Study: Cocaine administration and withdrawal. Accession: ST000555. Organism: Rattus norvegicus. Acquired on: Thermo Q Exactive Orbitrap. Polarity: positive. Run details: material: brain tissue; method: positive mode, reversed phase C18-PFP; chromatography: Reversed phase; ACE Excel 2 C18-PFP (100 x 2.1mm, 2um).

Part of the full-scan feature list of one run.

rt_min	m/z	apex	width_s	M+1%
5.39	619.3	3.5e4	10	-
5.39	476.4	3.4e4	3	-
5.40	368.2	1.0e5	2	33
5.40	373.3	5.8e4	2	-
5.40	613.4	3.7e4	8	-
5.40	302.1	4.5e4	4	-
5.40	275.0	3.6e4	3	-
5.40	568.4	3.4e4	4	-
5.40	313.1	3.2e4	4	-
5.40	584.1	3.1e4	9	-
5.41	317.5	9.3e4	2	-
5.41	474.3	6.7e4	3	-
5.41	316.2	5.6e4	5	-
5.41	664.4	4.6e4	5	-
5.41	323.3	3.8e4	5	-
5.41	475.4	3.7e4	5	-
5.41	511.5	3.5e4	7	-
5.41	472.1	3.4e4	2	-
5.41	539.2	3.2e4	2	-
5.41	530.2	3.0e4	3	-
5.42	318.2	1.1e5	4	34
5.42	640.3	7.9e4	2	40
5.42	715.3	7.5e4	3	-
5.42	714.2	7.5e4	3	-
5.42	719.5	4.4e4	1	-
5.42	516.0	4.3e4	5	-
5.42	480.3	3.6e4	4	-
5.42	504.2	3.3e4	2	-
5.42	811.7	3.0e4	7	-
5.42	766.3	4.7e4	3	-
5.42	596.6	3.7e4	5	-
5.42	315.2	3.6e4	18	-
5.42	602.5	3.5e4	5	-
5.42	810.5	3.4e4	4	-
5.42	767.7	3.2e4	4	-
5.42	468.3	3.0e4	21	-
5.43	634.4	8.5e4	2	61
5.43	678.5	7.5e4	2	57
5.43	167.1	7.4e4	5	-
5.43	722.4	6.5e4	2	53
5.43	683.5	6.3e4	3	50
5.43	630.3	5.8e4	5	-
5.43	552.4	4.8e4	4	-
5.43	498.4	4.1e4	3	-
5.43	586.5	4.0e4	4	56
5.43	596.2	3.5e4	3	-
5.43	283.3	3.4e4	3	-
5.43	687.5	3.2e4	8	-
5.43	588.3	3.1e4	3	-
5.44	546.4	1.0e5	2	52
5.44	590.4	9.3e4	2	55
5.44	680.1	8.0e4	5	-
5.44	414.3	6.8e4	2	-
5.44	551.4	5.3e4	3	-
5.44	415.3	5.0e4	2	-
5.44	459.3	4.4e4	2	-
5.44	278.3	3.8e4	4	-
5.44	538.2	3.7e4	6	-
5.44	553.5	3.7e4	4	-
5.44	326.2	3.3e4	2	-
5.44	416.3	3.2e4	8	-
5.44	567.4	3.0e4	2	-
5.45	458.3	8.8e4	4	-
5.45	663.4	6.8e4	5	-
5.45	419.4	6.3e4	3	-
5.45	463.4	6.0e4	2	-
5.45	509.5	3.6e4	4	-
5.45	513.4	3.2e4	8	-
5.45	500.4	9.7e4	2	-
5.45	377.4	6.3e4	2	-
5.45	580.5	3.6e4	3	-
5.45	717.4	3.0e4	8	-
5.46	393.5	5.5e4	4	-
5.46	681.1	5.0e4	6	-
5.46	264.3	4.8e4	3	-
5.46	274.7	4.1e4	6	-
5.46	573.3	3.3e4	5	-
5.46	581.3	3.0e4	4	-
5.46	996.3	3.0e4	2	-
5.47	272.4	1.2e5	2	-
5.47	280.2	1.1e5	2	-
5.47	605.7	9.8e4	2	-
5.47	566.3	7.5e4	4	49
5.47	281.3	6.8e4	2	-
5.47	284.4	6.2e4	2	-
5.47	282.1	5.2e4	2	-
5.47	569.3	4.9e4	2	-
5.47	570.3	4.8e4	4	-
5.47	595.1	4.4e4	2	-
5.47	613.6	4.3e4	8	-
5.47	593.7	4.2e4	5	-
5.47	285.3	3.7e4	6	-
5.47	620.1	6.2e4	3	-
5.47	563.4	4.5e4	4	-
5.47	469.4	4.3e4	6	-
5.47	432.5	3.1e4	4	-
5.48	353.3	5.0e4	2	-
5.48	533.9	3.0e4	7	-
5.48	496.5	5.7e4	3	-
5.48	320.1	3.5e4	2	-
5.48	311.3	3.4e4	4	-
5.49	454.5	3.0e4	3	-
5.51	494.1	3.7e4	3	-
5.51	328.3	3.6e4	4	-
5.51	351.3	1.3e5	2	25
5.51	642.3	1.3e5	3	62
5.51	678.3	5.2e4	2	-
5.51	96.3	5.1e4	7	-
5.51	345.4	4.9e4	2	-
5.51	329.3	4.7e4	3	-
5.51	665.4	3.8e4	7	-
5.51	350.3	3.5e4	4	-
5.52	518.3	8.6e4	2	38
5.52	420.3	5.7e4	2	-
5.52	678.8	5.7e4	2	-
5.52	425.4	5.3e4	5	-
5.52	449.6	4.7e4	12	-
5.52	516.3	3.5e4	4	-
5.52	283.2	3.4e4	2	-
5.52	727.9	3.3e4	6	-
5.53	606.2	1.2e5	3	59
5.53	454.3	7.0e4	2	-
5.53	356.2	4.3e4	4	-
5.53	515.6	3.8e4	2	-
5.53	424.4	3.1e4	6	-
5.53	287.3	3.1e4	5	-
5.53	332.1	1.2e5	3	-
5.53	315.0	8.6e4	2	-
5.53	330.2	6.5e4	7	-
5.53	292.1	5.8e4	1	29
5.53	297.3	4.8e4	2	-
5.53	380.3	4.7e4	2	-
5.53	268.7	4.3e4	10	-
5.54	379.3	1.1e5	2	-
5.54	331.2	5.8e4	3	-
5.54	657.3	4.9e4	11	-
5.54	680.6	4.3e4	3	71
5.54	442.3	3.6e4	4	-
5.55	308.3	5.1e4	3	-
5.55	303.3	9.1e4	2	25
5.55	638.2	8.5e4	6	53
5.55	317.2	5.8e4	2	-
5.55	270.4	3.5e4	2	-
5.55	692.3	3.4e4	3	-
5.55	709.1	3.1e4	3	-
5.56	636.2	1.3e5	2	45
5.56	959.1	1.0e5	3	-
5.56	641.3	6.5e4	2	-
5.56	677.9	6.2e4	2	-
5.56	365.3	4.0e4	7	-
5.56	693.3	3.3e4	3	-
5.56	904.4	3.2e4	2	-
5.57	355.1	9.2e4	2	-
5.57	605.5	5.5e4	4	-
5.57	731.7	3.3e4	5	-
5.57	422.2	1.2e5	2	31
5.57	732.5	7.3e4	4	-
5.58	296.2	1.0e5	2	-
5.58	427.3	1.0e5	3	33
5.58	341.3	7.5e4	2	-
5.58	656.2	7.0e4	10	-
5.58	333.2	6.6e4	3	-
5.58	301.3	6.2e4	3	-
5.58	335.3	5.4e4	3	-
5.58	279.2	5.1e4	3	-
5.58	364.1	3.5e4	3	-
5.58	510.3	3.3e4	5	-
5.60	360.2	3.6e4	5	-
5.60	271.3	3.4e4	4	-
5.60	439.3	3.2e4	5	-
5.60	612.4	3.0e4	15	-
5.61	256.5	1.3e5	2	-
5.61	461.4	6.2e4	2	42
5.61	691.3	4.5e4	3	-
5.61	288.2	3.2e4	3	-
5.62	398.2	8.6e4	2	-
5.62	282.5	7.8e4	5	-
5.62	403.4	6.4e4	3	28
5.62	752.4	3.3e4	4	-
5.62	555.3	3.2e4	15	-
5.62	641.7	3.2e4	2	-
5.62	526.4	3.0e4	9	-
5.63	351.2	9.2e4	2	-
5.63	346.2	9.0e4	2	-
5.63	340.9	7.6e4	4	-
5.63	563.4	7.4e4	2	52
5.63	690.3	6.4e4	5	-
5.63	96.4	4.3e4	4	-
5.63	593.5	3.7e4	7	-
5.63	598.3	3.2e4	7	-
5.63	703.4	3.0e4	11	-
5.64	167.1	1.1e5	11	20
5.64	344.3	8.2e4	3	-
5.64	343.1	7.4e4	3	-
5.64	342.3	7.1e4	3	-
5.64	363.1	6.6e4	3	-
5.64	562.8	6.5e4	2	-
5.64	345.0	6.3e4	4	-
5.64	352.3	6.2e4	3	-
5.64	547.4	5.8e4	2	-
